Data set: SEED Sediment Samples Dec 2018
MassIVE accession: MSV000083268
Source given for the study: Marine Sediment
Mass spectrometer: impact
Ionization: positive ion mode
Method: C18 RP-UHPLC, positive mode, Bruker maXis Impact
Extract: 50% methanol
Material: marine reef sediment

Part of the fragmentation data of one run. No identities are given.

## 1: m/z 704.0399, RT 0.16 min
#peak_mz,relative abundance
644.0116,1.000
645.0143,0.249
602.0326,0.070
685.9766,0.052
518.0098,0.048

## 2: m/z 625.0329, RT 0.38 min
#peak_mz,relative abundance
622.0289,1.000
623.0314,0.175
540.0059,0.108
477.9894,0.043
558.0163,0.035

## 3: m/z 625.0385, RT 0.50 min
#peak_mz,relative abundance
622.0291,1.000
623.0322,0.180
540.0065,0.120
477.9897,0.047
558.0168,0.038

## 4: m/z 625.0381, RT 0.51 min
#peak_mz,relative abundance
622.0289,1.000
623.0316,0.180
540.0062,0.132
477.9888,0.054
558.0160,0.041

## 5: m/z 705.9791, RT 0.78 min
#peak_mz,relative abundance
644.0080,1.000
645.0206,0.240
705.9775,0.227
602.0197,0.151
685.9832,0.055
582.0058,0.048
603.0222,0.046

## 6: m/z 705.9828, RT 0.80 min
#peak_mz,relative abundance
644.0101,1.000
705.9817,0.307
602.0257,0.162
645.0159,0.086
622.0380,0.080
84.9602,0.057
685.9732,0.055

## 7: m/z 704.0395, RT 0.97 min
#peak_mz,relative abundance
644.0124,1.000
645.0107,0.152
602.0245,0.111
685.9652,0.051

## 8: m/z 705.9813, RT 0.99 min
#peak_mz,relative abundance
644.0126,1.000
705.9801,0.249
645.0182,0.147
602.0264,0.146
622.0379,0.094

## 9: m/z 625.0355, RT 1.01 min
#peak_mz,relative abundance
622.0292,1.000
623.0316,0.175
540.0065,0.123
477.9897,0.042
558.0177,0.036

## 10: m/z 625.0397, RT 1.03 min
#peak_mz,relative abundance
622.0286,1.000
623.0317,0.174
540.0059,0.118
477.9894,0.041
558.0161,0.039

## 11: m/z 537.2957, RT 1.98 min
#peak_mz,relative abundance
311.1278,1.000
329.1402,0.422
491.2896,0.243
301.1446,0.213
330.1404,0.114
249.1576,0.101
312.1291,0.084
265.1270,0.075
283.1350,0.049

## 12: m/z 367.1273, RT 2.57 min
#peak_mz,relative abundance
321.1213,1.000
277.0957,0.724
233.0686,0.669
207.0544,0.368
251.0793,0.365
189.0424,0.307
145.0175,0.176
163.0278,0.128
259.0852,0.101
234.0728,0.092
119.0006,0.086
181.0409,0.081
215.0606,0.069
322.1220,0.066
164.0297,0.064
278.0999,0.063
225.0641,0.051
100.9925,0.042

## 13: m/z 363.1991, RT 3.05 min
#peak_mz,relative abundance
361.1838,1.000
363.2003,0.720

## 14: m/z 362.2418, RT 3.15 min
#peak_mz,relative abundance
362.2414,1.000

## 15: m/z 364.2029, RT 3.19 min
#peak_mz,relative abundance
362.2411,1.000
364.2018,0.507

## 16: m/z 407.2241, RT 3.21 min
#peak_mz,relative abundance
405.2090,1.000
407.2245,0.713

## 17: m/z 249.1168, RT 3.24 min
#peak_mz,relative abundance
189.0433,1.000
145.0175,0.938
233.0699,0.920
163.0268,0.731
161.0641,0.686
207.0534,0.648
227.1027,0.493
100.9903,0.428
249.1153,0.345
139.0516,0.332
183.0760,0.322
205.0903,0.317
181.0386,0.258
119.0015,0.234
234.0721,0.113
174.0703,0.102
126.0432,0.095
196.0863,0.089
205.0352,0.086
148.0553,0.086
171.0374,0.083
146.0198,0.080

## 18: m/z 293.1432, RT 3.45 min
#peak_mz,relative abundance
233.0702,1.000
293.1421,0.842
189.0431,0.449
277.0956,0.435
163.0271,0.410
207.0539,0.410
145.0166,0.392
271.1311,0.361
161.0641,0.328
251.0813,0.271
183.0774,0.222
218.0976,0.195
196.0856,0.190
174.0731,0.181
139.0508,0.173
152.0595,0.143
205.0909,0.141
126.0435,0.120
181.0389,0.116
259.0864,0.113
249.1174,0.110
100.9913,0.090

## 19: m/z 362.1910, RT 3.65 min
#peak_mz,relative abundance
362.1910,1.000
89.0601,0.377
133.0854,0.291
359.6829,0.198
177.1124,0.147
233.0698,0.117
277.0968,0.073
360.1855,0.068
189.0433,0.065
207.0545,0.061
251.0781,0.058
221.1362,0.051
144.0772,0.044
287.1484,0.044
359.1822,0.041
337.6704,0.037
161.0637,0.034
196.0866,0.032
234.0717,0.031
347.1675,0.030
174.0717,0.028
163.0274,0.027

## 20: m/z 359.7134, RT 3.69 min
#peak_mz,relative abundance
89.0588,1.000
233.0699,0.446
337.1682,0.436
133.0853,0.406
277.0981,0.404
227.1019,0.256
177.1136,0.232
145.0177,0.229
189.0458,0.179
207.0521,0.168
251.0798,0.138
196.0865,0.130
262.1237,0.128
284.1373,0.119
240.1098,0.114
90.0626,0.112
174.0675,0.100

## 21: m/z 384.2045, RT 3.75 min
#peak_mz,relative abundance
384.2030,1.000
89.0600,0.452
133.0853,0.304
177.1119,0.190
381.1992,0.115
221.1396,0.091
144.0777,0.090
251.0786,0.083
277.0925,0.082
145.0176,0.076
233.0680,0.076
381.7009,0.062
87.0449,0.061
131.0697,0.054
382.2026,0.048

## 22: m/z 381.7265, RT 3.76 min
#peak_mz,relative abundance
89.0599,1.000
133.0860,0.995
218.0967,0.472
124.0815,0.462
207.0504,0.462
188.9124,0.432
177.1176,0.427
131.0688,0.382
262.1269,0.382

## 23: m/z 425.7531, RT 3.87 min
#peak_mz,relative abundance
89.0603,1.000
177.1118,0.944
133.0872,0.588
233.0707,0.274
331.1747,0.181
166.0857,0.173
251.0796,0.158
73.0300,0.147
277.0949,0.143
403.2005,0.143
189.0407,0.136
321.1223,0.130
102.0672,0.125
196.0910,0.122

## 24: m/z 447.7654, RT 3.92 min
#peak_mz,relative abundance
133.0852,1.000
89.0590,0.679
177.1127,0.311
233.0690,0.233
144.0745,0.152
207.0566,0.104
134.0869,0.101
80.0547,0.089
166.0898,0.086
425.2145,0.082
199.0941,0.070
189.0466,0.067
331.1709,0.065
58.0450,0.055
445.2885,0.055
131.0718,0.054

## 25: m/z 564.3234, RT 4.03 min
#peak_mz,relative abundance
133.0865,1.000
89.0597,0.938
481.2635,0.411
437.2409,0.355
177.1117,0.265
349.1810,0.239
525.2957,0.213
405.2078,0.165
537.2869,0.156
493.2677,0.149
134.0867,0.144
562.2538,0.120
90.0601,0.114
532.7488,0.103
101.0551,0.102
361.1792,0.094
449.2314,0.092
393.2138,0.090
261.1326,0.088
450.2383,0.079

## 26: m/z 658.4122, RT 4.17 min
#peak_mz,relative abundance
133.0854,1.000
89.0603,0.554
525.2861,0.353
177.1121,0.295
569.3135,0.288
437.2354,0.265
481.2610,0.247
613.3404,0.153
625.3389,0.147
393.2122,0.130
87.0449,0.115
349.1810,0.115
101.0590,0.112
581.3173,0.109
493.2649,0.098
131.0695,0.098
221.1362,0.096
305.1582,0.094
144.0793,0.080
327.2004,0.074
526.2876,0.074
655.3742,0.070

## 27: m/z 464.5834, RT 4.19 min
#peak_mz,relative abundance
89.0602,1.000
462.9115,0.845
133.0867,0.690
437.2347,0.655
405.2130,0.559
449.2355,0.530
393.2078,0.374
177.1132,0.308
361.1829,0.286
349.1806,0.283
233.0693,0.229
207.0533,0.221
189.0424,0.195

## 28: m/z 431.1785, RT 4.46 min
#peak_mz,relative abundance
431.1780,1.000
124.9373,0.146
287.0628,0.126
185.1149,0.045
288.0663,0.011

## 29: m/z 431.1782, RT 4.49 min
#peak_mz,relative abundance
431.1774,1.000
124.9368,0.168
287.0614,0.142
185.1157,0.038
288.0648,0.016
375.1153,0.011
142.9480,0.011
89.0583,0.009
305.0649,0.007
182.9756,0.007
186.1139,0.006

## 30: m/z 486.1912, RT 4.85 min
#peak_mz,relative abundance
149.0247,1.000
171.0039,0.554
143.1046,0.504
137.1318,0.403
166.0506,0.363
265.0792,0.354
388.0324,0.335

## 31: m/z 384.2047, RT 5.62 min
#peak_mz,relative abundance
149.0237,1.000
166.0493,0.494
284.1629,0.282
148.0393,0.241
137.1315,0.204
285.1680,0.103
133.0290,0.101
301.1887,0.090
234.1087,0.074
121.0273,0.069
150.0289,0.068
225.1144,0.061
105.0323,0.050

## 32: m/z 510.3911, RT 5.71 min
#peak_mz,relative abundance
124.1129,1.000
510.3891,0.441
342.2638,0.216
140.1433,0.211
125.1145,0.150
287.0629,0.117
123.1150,0.115
124.9339,0.073
343.2689,0.066
81.0722,0.054

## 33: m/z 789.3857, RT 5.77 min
#peak_mz,relative abundance
789.3848,1.000
787.4229,0.033

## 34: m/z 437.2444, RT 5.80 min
#peak_mz,relative abundance
163.0388,1.000
105.0335,0.686
137.1338,0.582
437.2428,0.447
180.0658,0.341
95.0845,0.308
303.1209,0.301
258.1873,0.235
164.0435,0.217
122.0609,0.204
134.0583,0.192
106.0386,0.186

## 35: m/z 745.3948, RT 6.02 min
#peak_mz,relative abundance
745.3944,1.000
743.4252,0.009

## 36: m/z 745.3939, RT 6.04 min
#peak_mz,relative abundance
745.3945,1.000
745.2620,0.015

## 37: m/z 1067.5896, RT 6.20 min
#peak_mz,relative abundance
1067.5848,1.000
602.3558,0.185
466.2351,0.085
448.2224,0.081
748.4133,0.076
302.1752,0.074
603.3620,0.053
158.9648,0.052
226.9533,0.042
303.1772,0.040
301.1926,0.035
766.4039,0.034
137.1342,0.030
284.1783,0.030
604.3627,0.029
902.5148,0.029
467.2443,0.028
767.4034,0.026
767.4482,0.025
449.2118,0.025

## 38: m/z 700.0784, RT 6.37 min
#peak_mz,relative abundance
700.0787,1.000
307.2639,0.325
644.0109,0.175
133.0849,0.150
89.0592,0.124
656.0538,0.116
357.1469,0.098
685.4040,0.089
308.2684,0.087
525.2913,0.059
144.0772,0.057
427.1981,0.056
657.0494,0.056
226.9524,0.054
128.9516,0.053
656.3870,0.047
123.1159,0.046
288.9188,0.046
175.0948,0.042
630.1100,0.042

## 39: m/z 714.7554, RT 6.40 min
#peak_mz,relative abundance
714.7530,1.000
307.2644,0.216
671.0596,0.109
133.0830,0.065
713.1048,0.055
670.7289,0.052
663.1394,0.048
304.9052,0.043
308.2630,0.041
177.1115,0.040
644.0021,0.038
263.2337,0.036
437.2247,0.035
140.0642,0.034

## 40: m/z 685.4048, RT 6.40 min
#peak_mz,relative abundance
685.4050,1.000
307.2661,0.148
89.0602,0.123
133.0863,0.061
683.3965,0.052
683.7348,0.051
581.3171,0.049

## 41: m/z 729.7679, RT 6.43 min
#peak_mz,relative abundance
729.7638,1.000
685.7377,0.181
307.2581,0.180
686.0753,0.145
685.4109,0.114
715.0900,0.104
95.0861,0.094
135.1146,0.088

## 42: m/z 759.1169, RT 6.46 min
#peak_mz,relative abundance
759.1163,1.000
307.2628,0.994
140.0679,0.681
133.0860,0.333
701.4034,0.291
757.4752,0.286
702.3962,0.241
756.4447,0.216

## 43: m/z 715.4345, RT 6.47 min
#peak_mz,relative abundance
715.4326,1.000
307.2626,0.116
308.2693,0.040
133.0871,0.038
131.0693,0.027
226.9521,0.026
218.9181,0.026
649.3912,0.024
177.1165,0.022
480.1866,0.022
713.3900,0.022
89.0569,0.021

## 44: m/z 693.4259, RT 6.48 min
#peak_mz,relative abundance
693.4216,1.000
690.4113,0.143
307.2642,0.126
690.7390,0.078
690.0743,0.059
691.0809,0.047
133.0838,0.043
89.0614,0.027
691.4205,0.027
226.9505,0.025
308.2723,0.023
627.3820,0.021
646.0318,0.019

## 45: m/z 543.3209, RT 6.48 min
#peak_mz,relative abundance
543.3235,1.000
307.2610,0.200
158.9631,0.117
200.9543,0.117
540.3035,0.105
140.0694,0.095
525.2936,0.092
79.0536,0.086
163.1464,0.079

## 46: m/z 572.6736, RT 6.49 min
#peak_mz,relative abundance
572.6705,1.000
307.2630,0.258
133.0851,0.077
177.1139,0.071
569.3182,0.065
528.6395,0.059
121.1000,0.058
95.0862,0.056
144.0754,0.056
481.2500,0.055
128.9544,0.050
571.0017,0.050
89.0599,0.049
308.2681,0.045
67.0555,0.042

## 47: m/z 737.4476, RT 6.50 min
#peak_mz,relative abundance
737.4456,1.000
307.2631,0.147
734.4355,0.063
133.0861,0.054
734.1024,0.032
89.0588,0.027
734.7695,0.023
308.2699,0.023
735.1071,0.020
734.9371,0.016
177.1122,0.014
569.3145,0.011
671.4020,0.011
525.2792,0.010
263.2337,0.010
481.2616,0.010
735.4392,0.008
109.1027,0.008
309.2712,0.008
719.4256,0.008
690.4128,0.007
669.3765,0.007

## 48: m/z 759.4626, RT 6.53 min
#peak_mz,relative abundance
759.4599,1.000
307.2630,0.195
133.0854,0.052
308.2656,0.038
89.0606,0.022
177.1116,0.021
756.4579,0.018
756.9512,0.017
693.4233,0.014
693.9209,0.011
109.1006,0.011
95.0839,0.010
263.2361,0.010
734.4387,0.008
245.2244,0.008
437.2374,0.008
309.2752,0.008
757.4483,0.008
81.0702,0.007
734.0998,0.007
221.1385,0.007
481.2668,0.006

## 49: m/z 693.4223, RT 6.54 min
#peak_mz,relative abundance
693.4216,1.000
690.4092,0.234
307.2626,0.157
690.0739,0.138
690.7414,0.085
691.0775,0.055
133.0851,0.053
308.2645,0.037
89.0606,0.036
675.3973,0.033
646.3815,0.031
646.0449,0.025
691.4163,0.023
177.1092,0.023
646.7173,0.017
675.7349,0.014
309.2744,0.012
690.9105,0.011
109.1017,0.010
95.0864,0.010
676.0649,0.009
481.2611,0.009

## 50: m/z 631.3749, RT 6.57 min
#peak_mz,relative abundance
631.3737,1.000
307.2629,0.215
627.8815,0.111
133.0864,0.099
308.2645,0.071
89.0610,0.058
628.3880,0.054
587.6905,0.044
587.3439,0.039
437.2361,0.037
306.7128,0.036
629.3680,0.035
481.2626,0.035
525.2912,0.033
226.9498,0.027
569.3120,0.023
588.0205,0.022
613.3323,0.020
216.9220,0.019

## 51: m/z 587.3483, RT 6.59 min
#peak_mz,relative abundance
587.3483,1.000
307.2644,0.147
133.0873,0.116
558.0117,0.070
584.3663,0.049
89.0612,0.045
95.0815,0.045

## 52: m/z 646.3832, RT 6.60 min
#peak_mz,relative abundance
213.1853,1.000
646.3796,0.884
644.0183,0.593
644.3877,0.344
133.0879,0.208
307.2629,0.183
371.1667,0.181
89.0591,0.122
289.2474,0.112

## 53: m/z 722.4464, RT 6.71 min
#peak_mz,relative abundance
722.4420,1.000
307.2654,0.134
656.4036,0.104
656.9045,0.058
657.4036,0.025
308.2670,0.019
90.9759,0.017
133.0833,0.017
343.2247,0.016
200.9548,0.014
702.0830,0.012
109.1032,0.011
719.4662,0.011
177.1122,0.011
437.2247,0.011
144.0774,0.010

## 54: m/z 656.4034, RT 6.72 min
#peak_mz,relative abundance
656.4028,1.000
307.2626,0.088
590.8668,0.029
133.0851,0.022
308.2647,0.022
590.3616,0.020
89.0618,0.015
144.0756,0.013
653.3975,0.011
653.9020,0.010
591.3694,0.008
599.3528,0.008
507.2808,0.008
343.2265,0.007
654.3933,0.007
263.2357,0.006
109.1007,0.006

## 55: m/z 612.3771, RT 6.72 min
#peak_mz,relative abundance
612.3762,1.000
307.2636,0.080
308.2668,0.019
133.0861,0.013
609.3627,0.009
546.3392,0.009
95.0866,0.008
144.0785,0.008
555.8303,0.008
89.0613,0.006
109.1003,0.006
245.2279,0.006
546.8361,0.006
263.2375,0.006
555.3229,0.005
481.2607,0.005

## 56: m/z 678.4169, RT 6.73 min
#peak_mz,relative abundance
678.4169,1.000
307.2622,0.144
612.8804,0.071
612.3751,0.064
308.2662,0.038
133.0869,0.033
343.2218,0.032
613.3839,0.023
89.0594,0.022
200.9481,0.017
568.3461,0.015
288.9193,0.013
258.1924,0.013
371.1625,0.012

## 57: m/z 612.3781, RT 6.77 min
#peak_mz,relative abundance
612.3762,1.000
307.2645,0.072
89.0606,0.017
308.2669,0.016
133.0849,0.015
306.7109,0.010
328.2212,0.010
546.3342,0.009
177.1139,0.008
610.3584,0.007
81.0697,0.006
609.8600,0.006
309.2703,0.005
109.1018,0.005
525.2832,0.005
166.0906,0.005

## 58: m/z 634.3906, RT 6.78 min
#peak_mz,relative abundance
634.3892,1.000
631.4304,0.319
307.2636,0.089
632.4356,0.058
630.4269,0.039
568.3476,0.025
308.2635,0.024
226.9524,0.019
89.0585,0.017
133.0845,0.015
568.8549,0.014
177.1118,0.010

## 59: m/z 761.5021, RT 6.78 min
#peak_mz,relative abundance
761.5038,1.000
307.2634,0.011
308.2672,0.005

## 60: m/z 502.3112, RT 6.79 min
#peak_mz,relative abundance
502.3123,1.000
499.3516,0.474
500.3563,0.114
307.2618,0.111
133.0877,0.031
109.0996,0.026
500.3109,0.023
284.1991,0.020
95.0873,0.019
500.7972,0.019
81.0697,0.019
499.7955,0.017
89.0608,0.017
308.2702,0.017
263.2336,0.017
306.2079,0.016
481.2593,0.016
245.2254,0.015
80.9485,0.014
